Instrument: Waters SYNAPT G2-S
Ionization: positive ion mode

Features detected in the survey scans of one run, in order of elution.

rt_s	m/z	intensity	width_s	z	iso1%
83	146.081	7.8e2	14	-	-
83	245.126	7.2e2	17	-	-
83	251.102	6.7e2	7	-	-
83	223.095	5.3e2	15	-	-
83	151.112	5.2e2	10	-	-
83	179.118	4.5e2	11	-	-
84	143.030	2.2e3	8	-	-
84	148.112	9.1e2	5	-	-
84	458.471	7.5e2	15	-	-
84	279.094	6.6e2	19	-	-
84	149.060	6.6e2	10	-	-
84	133.076	6.2e2	6	-	-
84	267.101	6.1e2	8	-	-
84	212.164	5.9e2	15	-	-
84	310.145	5.2e2	8	-	-
84	283.104	4.5e2	17	-	-
84	119.086	4.4e2	21	-	-
84	217.123	4.2e2	22	-	-
85	244.117	2.0e3	22	-	-
85	127.039	1.9e3	27	-	-
85	192.138	1.1e3	8	-	-
85	164.107	7.2e2	10	-	-
85	124.024	5.9e2	5	-	-
85	209.099	4.1e2	10	-	-
86	151.123	1.2e3	6	-	-
86	207.148	1.0e3	6	-	-
86	158.118	7.3e2	8	-	-
86	174.076	4.6e2	16	-	-
86	339.120	4.0e2	14	-	-
87	127.123	5.4e2	6	-	-
87	107.086	5.0e2	8	-	-
87	181.122	5.0e2	16	-	-
88	284.330	1.2e3	36	-	-
88	207.115	9.4e2	17	-	-
88	114.091	7.7e2	6	-	-
88	514.533	6.9e2	39	-	-
88	154.061	5.8e2	28	-	-
88	382.258	5.2e2	14	-	-
88	167.070	5.0e2	19	-	-
88	186.123	4.4e2	7	-	-
88	118.051	4.0e2	23	-	-
88	289.046	4.0e2	14	-	-
88	515.535	3.9e2	15	-	-
89	123.044	1.2e3	21	-	-
89	163.123	1.1e3	7	-	-
89	520.338	1.0e3	10	-	-
89	107.049	8.2e2	23	-	-
89	208.133	6.6e2	29	-	-
89	211.144	5.9e2	14	-	-
89	191.123	4.5e2	8	-	-
89	209.116	4.2e2	13	-	-
89	255.063	4.0e2	7	-	-
90	208.064	8.4e2	11	-	-
90	124.025	6.8e2	16	-	-
90	239.108	5.3e2	6	-	-
90	119.068	4.6e2	11	-	-
91	496.338	1.0e3	9	-	-
91	419.132	9.0e2	26	-	-
91	191.119	5.0e2	12	-	-
91	142.068	4.3e2	9	-	-
91	191.051	4.1e2	14	-	-
92	132.102	1.3e3	5	-	-
92	152.107	1.3e3	25	-	-
92	160.097	5.1e2	13	-	-
92	178.051	4.3e2	11	-	-
93	147.091	1.3e3	6	-	-
93	105.034	8.9e2	20	-	-
93	136.048	7.1e2	9	-	-
93	122.048	7.0e2	18	-	-
93	381.092	5.2e2	28	-	-
93	445.111	4.0e2	8	-	-
94	210.184	1.1e3	5	-	-
95	137.107	8.8e2	11	-	-
95	218.012	6.3e2	25	-	-
95	384.114	5.1e2	16	-	-
95	315.092	4.7e2	24	-	-
96	106.029	8.0e2	16	-	-
96	397.070	7.1e2	22	1	30
96	196.057	6.9e2	11	-	-
96	135.092	5.7e2	6	-	-
96	303.137	4.8e2	13	-	-
96	212.034	4.6e2	24	-	-
96	310.144	4.0e2	11	-	-
97	163.123	1.2e3	5	-	-
97	331.071	6.7e2	20	-	-
97	124.052	4.7e2	11	-	-
99	377.141	5.3e2	5	-	-
99	143.090	4.7e2	22	-	-
100	137.062	7.7e2	8	-	-
102	193.133	1.0e3	9	-	-
102	283.072	3.9e2	8	-	-
103	178.104	2.0e3	7	-	-
103	104.107	1.4e3	26	1	9
103	210.185	5.9e2	9	-	-
103	149.071	4.7e2	6	-	-
104	410.179	1.6e3	9	1	31
104	300.216	8.4e2	8	-	-
104	115.063	6.0e2	26	-	-
104	232.154	5.3e2	16	-	-
105	169.133	9.5e2	9	-	-
